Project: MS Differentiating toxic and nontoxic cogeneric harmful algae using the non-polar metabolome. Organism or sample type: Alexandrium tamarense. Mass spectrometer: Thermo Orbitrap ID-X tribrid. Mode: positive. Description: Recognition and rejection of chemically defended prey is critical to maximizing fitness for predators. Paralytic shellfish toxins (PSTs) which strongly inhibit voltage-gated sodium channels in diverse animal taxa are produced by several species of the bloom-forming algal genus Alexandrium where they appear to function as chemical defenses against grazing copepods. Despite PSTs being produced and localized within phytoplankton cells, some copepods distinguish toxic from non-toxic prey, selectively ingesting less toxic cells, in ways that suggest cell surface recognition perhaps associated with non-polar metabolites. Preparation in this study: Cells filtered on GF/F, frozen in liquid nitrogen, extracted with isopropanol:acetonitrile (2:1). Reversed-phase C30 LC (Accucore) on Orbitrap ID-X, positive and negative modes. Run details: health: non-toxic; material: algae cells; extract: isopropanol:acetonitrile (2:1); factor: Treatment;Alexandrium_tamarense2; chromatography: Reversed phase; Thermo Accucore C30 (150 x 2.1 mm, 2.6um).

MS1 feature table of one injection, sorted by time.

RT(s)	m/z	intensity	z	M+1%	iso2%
407	906.740	2.9e6	1	52	-
407	880.724	2.3e6	1	40	-
407	880.703	5.0e6	1	53	-
407	966.755	4.5e6	1	70	-
407	870.661	3.3e6	1	83	26
407	905.685	9.0e5	1	58	-
407	1797.303	7.9e5	1	109	97
407	719.559	6.3e5	1	57	-
408	900.729	5.3e6	1	65	16
408	988.818	5.2e6	1	60	19
408	992.770	3.3e6	1	68	-
408	1002.833	3.0e6	1	72	18
408	896.677	2.8e6	1	57	27
408	924.729	2.1e6	-	-	-
408	959.687	1.7e6	1	46	23
408	913.632	1.6e6	1	67	-
408	1847.319	1.5e6	1	94	68
408	804.672	1.4e6	1	52	-
408	766.656	1.3e6	1	70	-
408	1282.897	1.3e6	1	69	33
408	988.739	1.2e6	1	71	-
408	820.645	1.2e6	-	-	-
408	740.641	1.0e6	1	44	-
408	844.645	8.7e5	1	73	-
408	1824.322	8.1e5	1	81	-
408	810.640	8.0e5	1	63	-
408	971.811	7.4e5	-	-	-
408	750.559	7.3e5	1	48	-
408	764.575	7.1e5	-	-	-
408	944.755	4.4e6	1	65	25
408	937.632	4.2e6	1	70	-
408	974.744	2.4e6	1	85	-
408	1014.833	2.4e6	1	72	27
408	856.703	2.1e6	1	65	-
408	876.729	1.8e6	-	-	-
408	1028.849	1.7e6	1	65	-
408	1192.932	1.4e6	1	85	35
408	1254.866	1.0e6	1	53	-
408	976.796	9.5e5	1	83	-
408	970.807	7.1e5	-	-	-
408	926.781	6.4e5	1	70	-
408	792.672	6.0e5	-	-	-
409	914.745	2.8e6	1	65	31
409	926.745	2.5e6	1	69	25
409	848.698	1.4e6	1	49	-
409	874.713	1.1e6	1	60	-
409	647.459	9.6e5	-	-	-
409	917.579	7.2e5	-	-	-
409	762.624	6.2e5	-	-	-
409	1064.849	2.2e6	1	77	-
409	1170.818	2.2e6	1	80	35
409	976.760	2.2e6	1	54	28
409	371.316	1.7e6	-	-	-
409	1149.758	1.2e6	1	75	-
409	925.732	1.0e6	-	-	-
409	1090.865	7.2e5	1	64	-
409	1001.800	6.5e5	-	-	-
409	808.703	6.4e5	1	61	-
409	859.702	6.1e5	-	-	-
410	1078.865	1.4e6	1	66	-
410	955.700	1.3e6	1	57	25
410	912.677	8.1e5	-	-	-
410	668.583	8.1e5	-	-	-
410	1008.765	7.3e5	1	94	-
410	822.718	7.2e5	1	79	-
410	848.734	7.0e5	1	51	-
410	889.690	6.7e5	-	-	-
410	936.677	6.5e5	-	-	-
410	990.812	6.4e5	1	67	-
410	836.698	6.2e5	1	68	-
410	994.771	4.7e6	1	83	26
410	1044.771	4.4e6	1	74	25
410	619.527	2.7e6	1	44	-
410	1216.065	2.6e6	1	71	31
410	579.535	1.5e6	1	51	-
410	1211.110	1.4e6	1	71	-
410	1005.715	9.7e5	-	-	-
410	904.760	9.2e5	-	-	-
410	1020.823	7.8e5	1	76	-
410	1006.807	7.6e5	1	76	-
410	738.624	6.7e5	-	-	-
411	980.278	5.1e6	1	77	62
411	889.632	3.8e6	1	51	-
411	537.572	3.5e6	1	33	-
411	764.640	2.3e6	1	58	60
411	956.734	1.9e6	-	-	-
411	834.682	1.8e6	1	38	-
411	624.677	1.7e6	1	45	-
411	640.588	1.3e6	-	-	-
411	1070.787	1.3e6	1	60	-
411	860.733	1.0e6	-	-	-
411	638.692	1.0e6	1	44	-
411	886.714	1.0e6	1	68	-
411	641.591	9.2e5	-	-	-
411	1024.854	8.9e5	1	79	-
411	770.687	8.5e5	1	53	-
411	1007.289	7.2e5	-	-	-
411	624.593	6.4e5	-	-	-
411	912.708	4.2e6	1	61	28
411	872.677	3.0e6	1	55	18
411	954.776	2.0e6	1	77	31
411	870.740	1.8e6	1	42	18
411	796.703	1.2e6	1	48	-
411	940.739	1.1e6	1	61	-
411	173.448	8.2e5	-	-	-
411	860.698	7.5e5	-	-	-
411	796.645	6.2e5	1	80	-
412	1026.776	2.3e6	1	75	25
412	832.703	1.4e6	-	-	-
412	910.749	1.3e6	-	-	-
412	1801.334	1.1e6	1	128	103
412	830.666	8.0e5	-	-	-
412	1127.740	7.0e5	1	64	-
412	828.672	6.2e5	-	-	-
413	1148.801	2.5e6	1	62	-
413	961.768	1.5e6	1	24	-
413	846.661	1.5e6	1	54	16
413	1851.350	1.5e6	1	148	96
413	957.737	1.4e6	-	-	-
413	1308.913	1.2e6	-	-	-
413	990.755	1.2e6	1	84	-
413	946.692	1.1e6	1	86	-
413	1147.822	1.1e6	-	-	-
413	570.546	3.0e6	1	35	-
413	902.745	2.7e6	1	52	-
413	553.519	1.9e6	1	33	-
413	1178.865	1.0e6	1	78	-
413	1146.818	8.5e5	-	-	-
413	758.630	6.9e5	-	-	-
413	1749.304	6.5e5	1	129	108
413	977.742	6.0e5	-	-	-
414	882.719	5.3e6	1	56	-
414	939.647	5.1e6	1	65	23
414	860.676	4.3e6	-	-	-
414	916.739	3.9e6	1	76	-
414	830.687	3.3e6	1	51	-
414	876.729	3.1e6	1	63	18
414	640.624	2.7e6	1	49	-
414	826.714	2.0e6	1	57	-
414	909.738	1.6e6	-	-	-
414	654.640	9.4e5	-	-	-
414	978.776	9.1e5	1	68	-
414	656.583	8.7e5	-	-	-
414	928.797	8.1e5	-	-	-
414	812.656	8.0e5	-	-	-
414	920.792	7.5e5	-	-	-
414	690.603	6.8e5	-	-	-
414	928.739	6.7e5	1	82	-
414	1054.828	6.2e5	-	-	-
414	1002.812	2.3e6	1	68	-
414	820.646	2.2e6	1	67	-
414	837.601	1.9e6	1	63	-
414	960.765	1.6e6	-	-	-
414	952.797	1.4e6	1	47	-
414	806.687	1.0e6	1	48	-
414	173.449	8.6e5	-	-	-
414	966.812	7.4e5	1	56	-
414	1096.802	7.1e5	1	101	-
414	813.659	6.8e5	-	-	-
414	855.669	6.5e5	1	56	-
414	900.765	6.3e5	1	72	-
414	930.776	6.2e5	1	83	-
415	937.689	1.9e6	-	-	-
415	953.764	1.5e6	-	-	-
415	1010.781	1.4e6	1	86	28
415	808.645	1.1e6	1	73	-
415	978.812	7.1e5	1	74	-
415	908.734	2.6e6	-	-	-
415	1016.828	1.4e6	1	79	-
415	890.687	1.1e6	1	62	-
415	1014.755	7.0e5	1	62	-
415	989.721	6.6e5	1	65	-
416	834.718	3.5e6	1	49	-
416	835.643	7.8e5	-	-	-
416	926.745	3.3e6	1	59	21
416	744.593	3.1e6	1	55	17
416	1178.917	2.3e6	1	95	36
416	915.648	1.6e6	1	74	-
416	994.786	1.5e6	1	70	29
416	892.651	1.2e6	-	-	-
416	780.629	9.7e5	1	54	-
416	331.284	8.7e5	-	-	-
416	905.684	6.5e5	1	66	-
417	980.770	2.7e6	1	67	27
417	898.692	2.6e6	1	78	-
417	860.734	2.3e6	1	53	26
417	1192.881	1.0e6	1	76	35
417	973.711	6.8e5	-	-	-
418	900.729	3.8e6	1	61	11
418	988.739	2.5e6	1	63	-
418	965.663	2.5e6	1	72	-
418	768.672	9.9e5	1	46	-
418	794.687	9.7e5	1	74	-
418	810.719	9.5e5	1	65	-
418	947.772	8.7e5	-	-	-
418	796.645	8.7e5	1	50	-
418	338.342	6.7e5	-	-	-
418	1030.786	4.4e6	1	82	27
418	1020.802	4.3e6	1	72	23
418	1044.802	3.2e6	1	79	35
